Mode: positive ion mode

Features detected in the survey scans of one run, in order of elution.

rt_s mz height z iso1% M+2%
246 541.654 2.7e4 - - -
246 552.317 2.6e4 - - -
246 545.313 2.5e4 - - -
246 660.585 2.5e4 - - -
246 653.781 2.5e4 - - -
246 659.182 2.5e4 - - -
246 661.785 2.3e4 - - -
246 535.327 2.3e4 - - -
247 558.845 5.8e4 - - -
247 815.006 5.4e4 - - -
247 548.167 5.3e4 2 53 -
247 658.783 4.8e4 - - -
247 667.789 4.6e4 - - -
247 560.675 4.5e4 2 103 -
247 550.022 4.1e4 - - -
247 671.210 4.1e4 - - -
247 658.982 3.9e4 - - -
247 661.985 3.3e4 - - -
247 569.827 3.1e4 - - -
247 556.024 3.0e4 - - -
247 666.214 3.0e4 - - -
247 669.588 2.8e4 - - -
247 669.385 2.6e4 - - -
247 555.319 2.5e4 - - -
247 560.825 2.3e4 - - -
247 563.178 5.7e4 - - -
247 561.353 5.5e4 3 101 -
247 667.006 5.4e4 - - -
247 667.588 5.4e4 - - -
247 566.506 5.2e4 3 110 -
247 837.023 5.0e4 2 149 -
247 826.013 4.9e4 - - -
247 667.387 4.6e4 - - -
247 661.414 4.3e4 - - -
247 562.673 4.2e4 - - -
247 839.750 4.0e4 - - -
247 679.413 3.8e4 - - -
247 671.008 3.8e4 - - -
247 560.171 3.6e4 - - -
247 670.791 3.5e4 - - -
247 669.789 3.3e4 - - -
247 828.494 3.2e4 2 109 -
247 547.165 3.0e4 - - -
247 562.823 2.9e4 - - -
247 563.823 2.7e4 - - -
247 556.323 2.6e4 - - -
247 668.990 2.5e4 - - -
247 677.793 2.4e4 - - -
247 553.022 2.2e4 - - -
247 670.589 2.0e4 - - -
247 570.329 5.1e4 - - -
247 849.265 5.1e4 2 131 -
247 848.025 5.0e4 2 149 -
247 562.527 4.1e4 - - -
247 675.812 4.0e4 - - -
247 570.514 3.9e4 - - -
247 665.217 3.6e4 - - -
247 676.191 3.6e4 - - -
247 676.590 3.4e4 - - -
247 680.013 3.3e4 - - -
247 557.346 3.3e4 - - -
247 679.595 3.3e4 - - -
247 575.681 3.2e4 - - -
247 567.327 3.1e4 - - -
247 670.414 2.9e4 - - -
247 568.327 2.7e4 - - -
247 671.389 2.6e4 - - -
247 574.328 2.4e4 2 102 -
248 571.365 5.3e4 2 82 -
248 569.032 5.3e4 - - -
248 564.684 5.3e4 - - -
248 568.861 5.3e4 - - -
248 676.393 4.7e4 1 59 -
248 679.814 4.3e4 - - -
248 678.821 4.2e4 - - -
248 685.202 4.2e4 - - -
248 571.177 3.7e4 - - -
248 850.018 3.7e4 - - -
248 560.344 3.6e4 - - -
248 688.403 3.5e4 - - -
248 692.627 3.3e4 - - -
248 583.836 3.2e4 - - -
248 685.398 3.2e4 - - -
248 684.997 2.8e4 - - -
248 578.332 2.5e4 - - -
248 855.516 2.4e4 - - -
248 569.353 5.7e4 - - -
248 583.194 4.7e4 - - -
248 687.630 4.7e4 - - -
248 581.685 4.6e4 2 102 -
248 859.035 4.3e4 2 154 -
248 701.435 4.2e4 - - -
248 861.028 3.7e4 - - -
248 569.178 3.6e4 - - -
248 243.152 3.6e4 - - -
248 577.333 3.5e4 - - -
248 691.636 3.2e4 - - -
248 861.760 3.1e4 - - -
248 767.468 2.9e4 - - -
248 872.767 2.9e4 - - -
248 871.531 5.4e4 2 58 -
248 590.872 5.2e4 - - -
248 588.857 5.1e4 - - -
248 702.227 4.6e4 - - -
248 221.138 4.5e4 - - -
248 870.043 3.7e4 2 165 -
248 696.637 3.6e4 - - -
248 702.808 3.2e4 - - -
248 702.610 3.1e4 - - -
248 133.085 2.9e4 - - -
248 584.835 2.9e4 - - -
248 589.337 2.5e4 2 99 -
248 585.835 2.4e4 - - -
248 494.300 2.4e4 - - -
248 695.406 2.1e4 - - -
248 595.847 5.5e4 2 67 -
248 708.444 5.5e4 - - -
248 585.186 5.5e4 2 65 -
248 597.197 5.3e4 2 67 -
248 882.533 5.2e4 2 67 -
248 591.046 5.1e4 - - -
248 591.192 4.6e4 - - -
248 598.346 4.4e4 - - -
248 592.691 4.3e4 - - -
248 717.249 4.3e4 - - -
248 882.290 3.7e4 2 133 -
248 703.008 3.7e4 1 67 75
248 177.111 3.7e4 - - -
248 590.550 3.6e4 - - -
248 702.411 3.1e4 - - -
248 881.047 3.1e4 - - -
248 599.349 3.1e4 - - -
248 883.777 2.8e4 - - -
248 199.125 2.4e4 - - -
249 717.853 5.7e4 - - -
249 718.844 5.4e4 - - -
249 892.551 4.9e4 - - -
249 610.355 3.7e4 - - -
249 893.295 3.5e4 2 146 -
249 601.346 3.5e4 - - -
249 899.546 2.6e4 - - -
249 718.048 2.3e4 - - -
249 719.046 2.0e4 - - -
249 727.653 5.9e4 - - -
249 606.040 5.9e4 3 110 -
249 610.855 5.6e4 2 49 -
249 903.563 5.6e4 - - -
249 606.554 5.3e4 - - -
249 605.205 5.1e4 2 118 -
249 719.237 4.6e4 - - -
249 893.542 4.5e4 - - -
249 603.534 4.4e4 - - -
249 604.349 4.4e4 2 80 -
249 726.052 4.3e4 - - -
249 892.805 3.9e4 - - -
249 265.163 3.7e4 - - -
249 723.442 3.5e4 - - -
249 606.850 3.4e4 2 85 -
249 904.301 3.3e4 2 158 -
249 711.415 3.3e4 - - -
249 600.050 3.2e4 - - -
249 720.619 2.6e4 - - -
249 621.358 2.5e4 - - -
249 679.424 2.3e4 - - -
249 615.385 5.7e4 2 92 -
249 726.657 5.7e4 - - -
249 620.714 5.6e4 2 95 -
249 904.552 4.5e4 - - -
249 914.316 4.5e4 - - -
249 914.569 4.4e4 - - -
249 734.862 4.2e4 - - -
249 735.464 4.2e4 - - -
249 614.355 4.1e4 - - -
249 915.809 3.9e4 - - -
249 617.854 3.4e4 2 95 -
249 728.038 3.4e4 - - -
249 612.353 3.3e4 - - -
249 531.762 3.0e4 - - -
249 729.226 2.9e4 - - -
249 619.860 2.7e4 2 118 -
249 309.190 2.4e4 - - -
249 532.321 2.3e4 - - -
250 744.660 5.6e4 1 65 -
250 613.060 5.5e4 - - -
250 745.263 5.1e4 - - -
250 620.066 5.1e4 - - -
250 746.057 5.0e4 - - -
250 617.712 4.9e4 2 120 -
250 752.877 4.9e4 - - -
250 611.706 4.7e4 2 66 -
250 744.270 4.4e4 - - -
250 915.552 4.0e4 - - -
250 537.908 3.9e4 - - -
250 625.359 3.7e4 - - -
250 926.562 3.6e4 - - -
250 926.813 3.6e4 - - -
250 627.218 3.5e4 - - -
250 614.199 3.4e4 - - -
250 537.193 3.3e4 - - -
250 538.051 3.3e4 - - -
